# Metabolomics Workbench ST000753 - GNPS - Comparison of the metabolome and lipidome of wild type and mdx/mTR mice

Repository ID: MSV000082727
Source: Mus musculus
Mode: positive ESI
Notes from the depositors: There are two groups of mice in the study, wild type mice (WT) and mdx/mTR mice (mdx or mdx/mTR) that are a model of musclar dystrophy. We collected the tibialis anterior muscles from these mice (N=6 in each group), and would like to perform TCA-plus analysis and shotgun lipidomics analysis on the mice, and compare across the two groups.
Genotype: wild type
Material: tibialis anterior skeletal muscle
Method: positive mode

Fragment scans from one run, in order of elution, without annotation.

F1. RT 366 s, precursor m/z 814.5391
184.0723 39
673.5181 910
806.5699 105
814.5422 999

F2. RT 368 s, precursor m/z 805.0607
184.0728 999
185.0794 24
478.3203 17
496.3349 77
550.3153 37
550.3484 83
623.4993 30
663.5180 20
783.5908 44
784.5573 66

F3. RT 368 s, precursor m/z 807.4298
86.0973 43
124.9993 103
166.0619 21
184.0721 999
184.8555 23
184.9614 46
185.0746 318
496.3373 33
497.3409 31
551.3307 21
624.5046 22
804.9960 161

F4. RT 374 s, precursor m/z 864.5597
184.0735 101
385.2747 26
679.5707 33
723.5322 403
783.5753 36
804.4785 16
806.5659 999
864.5636 781

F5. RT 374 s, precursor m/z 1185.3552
184.0744 108
185.0825 11
621.4849 65
721.4874 53
745.4979 32
758.5609 32
780.5847 33
781.5491 22
782.5126 33
782.5740 999
783.5469 37
783.5719 326
784.5666 110
784.6132 33
804.5432 171
804.5715 37
804.5847 98
804.5982 19
805.5355 110
805.5626 189
805.5856 74
806.5262 22
806.5520 253
806.5870 394
1185.3516 392

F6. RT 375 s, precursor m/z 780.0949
125.0002 22
146.9790 17
184.0725 520
185.0751 48
385.2724 12
441.2537 12
575.4913 14
597.4611 24
597.4863 82
623.5311 12
624.5033 79
625.5309 11
638.5392 19
639.5170 21
721.4802 134
721.5034 51
721.5294 13
758.5707 674
759.5692 999
760.5658 491

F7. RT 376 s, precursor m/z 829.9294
184.0706 738
646.4944 999
647.5036 48
769.4633 125
770.4503 62
770.4662 291
770.4929 228
807.5639 128
807.6041 128
808.5685 388
808.5991 149
808.6121 53
809.5827 394
810.5850 32
810.6191 128

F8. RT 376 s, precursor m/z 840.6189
184.0723 17
699.5322 999
782.5670 160

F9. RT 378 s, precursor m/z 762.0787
124.9985 42
184.0723 999
185.0754 391
186.0773 307
187.0790 39

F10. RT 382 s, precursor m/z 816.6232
184.0728 137
389.3047 15
631.5604 27
675.5318 451
758.5693 999
806.5711 26
807.5711 18
808.5861 43
809.5918 24

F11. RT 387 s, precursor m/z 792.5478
124.9995 20
184.0726 540
185.0755 224
186.0771 91
551.3279 28
552.3333 31
607.5552 23
649.5153 77
650.5219 130
651.5263 999
790.0457 52

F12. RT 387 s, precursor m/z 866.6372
184.0721 22
725.5485 999
808.5845 243

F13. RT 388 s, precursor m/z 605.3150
117.0111 52
347.1769 14
403.2281 8
441.2869 8
575.3009 338
605.3146 999

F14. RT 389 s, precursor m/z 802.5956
135.1207 64
184.0746 572
197.0813 999
203.1764 49
219.1704 173
220.1839 63
237.1104 89
243.2214 60
329.2630 63
589.4984 62
617.5497 127
661.5206 224
744.5812 157
749.4680 74
766.5032 43
766.5495 71
767.5280 114
767.5612 142
767.5833 139
784.6351 43
785.4991 65
785.5331 104
785.5767 960
790.5692 88
791.5492 43
792.6138 76
796.5645 43
797.6284 43

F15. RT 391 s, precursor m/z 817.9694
184.0719 525
185.0751 55
551.3326 17
632.5759 21
675.5357 63
676.5362 999
677.5432 43
759.5660 124
808.6060 19

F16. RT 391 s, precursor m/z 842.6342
184.0722 105
657.5710 18
659.4993 47
701.5474 377
783.4871 55
784.5847 999

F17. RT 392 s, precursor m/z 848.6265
184.0729 224
185.0758 24
186.0770 11
788.4681 25
790.5732 999

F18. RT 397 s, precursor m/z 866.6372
184.0729 96
681.5817 74
725.5522 200
735.5673 41
808.5853 999

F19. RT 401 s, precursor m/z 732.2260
86.0973 12
125.0000 24
184.0736 999
185.0764 102
590.5207 12
591.5294 30
714.6035 24

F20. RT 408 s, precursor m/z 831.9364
184.0737 999
185.0763 145
368.1921 36
645.4557 29
690.5364 196
690.5595 299
748.6060 42
761.5714 42
772.4610 95
788.4721 32
806.5560 75
806.6038 32
807.5530 140
810.5715 43
810.6075 231
811.5711 36
811.6030 487
811.6665 32
812.6017 90
828.5172 44
828.5470 155
829.5715 66

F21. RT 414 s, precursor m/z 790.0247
124.9983 39
184.0727 999
185.0763 408
186.0771 276
187.0834 45
649.5183 170
651.5330 94

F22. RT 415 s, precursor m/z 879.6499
651.5310 804
792.5528 999
821.5665 10
821.5871 16
879.6559 486

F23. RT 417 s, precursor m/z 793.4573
267.2673 11
341.3045 28
342.3082 24
354.2792 18
355.2824 20
385.2727 15
386.2765 18
650.4578 27
651.5328 329
652.5352 999
653.6025 12
654.2145 31
654.5935 10
791.0231 24

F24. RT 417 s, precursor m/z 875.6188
184.0716 15
225.0990 16
446.3014 19
651.5315 999
652.5389 21
760.5786 16
774.5422 101
788.6099 65
815.5107 10
816.4926 15
875.6226 415

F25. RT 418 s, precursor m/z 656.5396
121.1006 14
131.0855 10
133.1020 11
135.1171 16
149.1332 12
171.1169 10
199.1476 12
213.1636 13
215.1799 15
227.1801 18
237.2195 12
269.2262 15
283.2432 10
293.2258 67
311.2573 999
385.2742 188
621.4855 145
639.5011 213

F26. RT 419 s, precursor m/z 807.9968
124.9986 33
184.0731 999
185.0766 131
625.5121 38
651.5380 30
652.5396 379
666.5551 180
749.5015 41
749.5918 105
786.5862 34
787.6063 27
804.9987 26

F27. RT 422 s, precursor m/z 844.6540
184.0723 99
659.5963 43
703.5638 493
786.5994 999
836.6232 11

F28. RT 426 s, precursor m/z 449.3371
59.0615 754
81.0700 10
85.1043 10
449.3327 999

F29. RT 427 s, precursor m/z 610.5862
59.0629 218
264.2658 19
311.2584 24
312.2632 37
313.2647 26
337.2715 17
338.2763 30
339.2822 30
534.5211 49
552.5330 12
575.4911 148
592.5569 8
593.4924 22
593.5151 17
608.6443 8
610.5852 999

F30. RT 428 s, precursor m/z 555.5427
251.2561 11
252.2693 14
253.2729 16
254.2752 13
264.2668 105
265.2719 236
266.2743 172
267.2788 57
282.2810 15
283.2811 29
284.2829 39
507.5060 11
517.5122 22
519.5215 76
535.5273 62
536.5208 18
537.5310 999
555.5456 222

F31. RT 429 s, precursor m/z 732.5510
184.0726 196
185.0754 10
387.2888 9
591.5333 318
732.5596 999

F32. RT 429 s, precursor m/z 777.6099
119.0857 15
121.1015 15
131.0854 19
133.1010 15
135.1162 11
145.1008 15
159.1160 11
294.3151 61
295.3188 47
307.2999 71
308.3032 67
312.3258 10
354.2794 20
355.2823 19
385.2728 910
386.2767 999
392.2919 781
393.2958 690
448.3207 12
449.3196 12
466.3305 30
467.3328 32
508.2823 94
509.2854 141
635.5388 69
636.5419 761
759.5509 134
775.0826 52

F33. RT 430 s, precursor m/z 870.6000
184.0723 92
685.6117 12
687.5321 23
729.5767 157
811.5252 27
812.6160 999
870.6121 653

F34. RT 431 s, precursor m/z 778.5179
184.0733 16
294.3152 34
295.3190 34
296.3208 15
307.3010 34
308.3029 49
309.3075 22
354.2811 13
385.2736 563
386.2772 999
387.2809 754
389.3050 208
390.2754 93
392.2922 399
393.2960 550
394.2989 285
415.3216 16
467.3365 16
468.3355 16
508.2842 26
509.2836 76
510.2872 80
635.5369 61
636.5410 94
637.5487 961
720.5858 20
760.5540 112
776.0820 45

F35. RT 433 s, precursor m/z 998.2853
221.0844 8
223.0660 11
266.9979 10
281.0504 36
297.0864 11
341.0178 41
355.0718 156
371.1023 174
415.0425 8
429.0914 107
445.1185 104
503.1074 50
519.1404 22
725.1600 12
741.2155 8
947.2452 6
963.2264 33
963.2640 59
981.5660 11
995.1171 6
998.2903 999

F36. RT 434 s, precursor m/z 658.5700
131.0836 21
133.1010 22
161.1308 19
171.1159 24
175.1475 20
185.1324 33
187.1480 22
189.1624 22
199.1468 24
201.1640 35
203.1786 66
245.2261 19
263.2340 23
267.2091 55
269.2259 102
285.2203 90
287.2367 137
311.2550 83
313.2717 134
337.2726 999
339.2884 537
359.2571 98
361.2722 200
385.2703 27
387.2873 35
549.4642 26
623.4974 497
641.5085 825

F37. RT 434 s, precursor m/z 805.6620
184.0724 424
185.0742 68
386.2782 28
387.2849 50
416.3188 29
419.3077 26
420.3128 22
622.4865 50
636.5341 32
664.5624 209
665.5632 34
746.4690 34
746.6037 71
747.6033 999
762.5085 24

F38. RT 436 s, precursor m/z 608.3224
223.0528 10
224.0557 15
225.0583 9
243.2094 18
261.2204 29
271.2031 12
272.2082 21
273.2137 17
279.1145 26
280.1180 44
281.1198 38
282.1232 19
285.2425 10
309.2434 10
311.2582 25
313.2737 242
335.1776 13
335.2570 116
336.1812 30
337.1830 30
337.2742 28
338.1862 20
339.2846 16
496.2017 9
552.2589 24
573.4875 328
591.4983 129
608.3255 999

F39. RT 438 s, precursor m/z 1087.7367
222.1495 11
651.5330 15
762.5967 51
764.6010 15
784.5869 28
785.5776 47
789.6294 36
862.6320 38
925.6406 54
957.6722 999
1069.6954 66
1069.7330 168
1070.7197 12
1087.7435 670

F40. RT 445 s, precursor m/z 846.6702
184.0724 90
661.6076 56
705.5789 999
788.6136 912
829.6190 12

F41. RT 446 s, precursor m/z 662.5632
266.2535 19
290.2579 20
312.2608 16
313.2670 50
314.2490 18
314.2675 18
314.2825 54
315.2814 92
316.2860 47
317.2884 21
337.2726 72
338.2760 131
339.2862 116
340.3031 26
341.2991 29
362.2820 20
363.2896 64
364.2892 75
365.3007 41
367.3135 23
388.2778 33
389.2929 16
627.5228 326
644.5279 18
644.5713 27
645.5346 511
660.4309 15
662.5583 999

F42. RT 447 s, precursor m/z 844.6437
151.0728 30
184.0726 140
197.0812 323
263.1224 26
385.3134 32
509.3856 28
548.5333 74
566.5581 36
645.4896 30
655.5692 28
659.5986 442
661.5251 44
661.5488 46
682.6205 28
703.5654 85
745.5544 39
759.5765 35
761.5834 30
784.5267 221
784.5859 202
785.4492 114
785.5385 294
786.6025 999
801.5401 68
809.5987 98
809.6302 46
827.6174 515
841.8961 37

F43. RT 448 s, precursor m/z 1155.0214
588.5324 999
589.4711 47
589.5344 269

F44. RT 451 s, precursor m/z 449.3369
59.0627 999
419.3088 16
431.4460 32

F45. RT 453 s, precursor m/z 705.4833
184.0770 76
257.2463 13
285.2418 16
295.3188 29
307.3040 20
308.3091 30
313.2749 345
314.2783 289
392.2961 187
393.2927 179
436.2774 26
437.2761 27
466.3432 11
467.3343 11
495.2574 31
551.3274 28
563.5314 25
564.5436 215
607.3682 13
607.4141 13
655.5705 13
663.4540 81
687.5356 41
687.6060 17
687.6337 10
703.2120 14
705.4927 999

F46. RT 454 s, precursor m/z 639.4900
265.2473 7
284.2623 6
312.3005 7
313.2701 16
337.2785 13
338.2793 34
339.2818 54
340.2845 59
341.2926 42
342.2959 25
602.5002 5
603.5236 5
604.5233 151
621.6064 15
621.6420 6
622.2861 6
622.3105 13
622.3322 16
622.5236 26
622.5537 37
639.4936 999

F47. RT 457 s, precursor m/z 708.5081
184.0694 9
439.2078 13
495.2647 55
551.3247 95
607.3907 152
663.4514 340
667.2274 16
667.2614 6
685.4406 7
708.5081 999

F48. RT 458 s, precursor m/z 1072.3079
221.0833 5
266.9987 11
281.0499 33
295.1060 5
297.0827 6
341.0152 35
355.0691 123
371.1022 107
415.0355 10
429.0885 81
445.1219 96
503.1097 47
519.1340 25
663.4621 16
664.4525 27
665.4468 17
665.4695 10
681.4697 8
681.5069 7
815.2052 9
1037.2693 98
1072.3101 999

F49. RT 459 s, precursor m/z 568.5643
265.2694 22
266.2870 51
284.2922 140
302.3029 34
501.4896 7
501.5197 5
519.4858 5
519.5163 7
532.5504 43
533.4677 7
533.5068 11
550.5499 458
551.3307 11
551.4393 8
551.4943 15
551.5263 28
568.5633 999

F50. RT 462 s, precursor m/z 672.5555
123.1181 11
129.0719 11
147.1132 10
149.1327 7
163.1432 8
173.1355 9
185.1244 12
199.1462 10
201.1640 8
209.1320 9
213.1633 13
223.1455 7
227.1754 8
253.2530 13
269.2226 15
271.2530 15
293.2230 41
293.2354 18
311.2342 78
327.2877 595
381.3049 23
385.2719 115
551.4887 9
637.5110 97
637.5568 19
655.5264 114
655.5624 20
672.5550 999

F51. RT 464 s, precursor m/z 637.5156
289.2518 23
290.2567 24
313.2723 121
314.2773 111
337.2720 72
338.2782 78
339.2873 97
340.2934 98
341.3045 11
363.2881 65
364.2935 93
601.5156 25
602.5207 999
620.5306 294
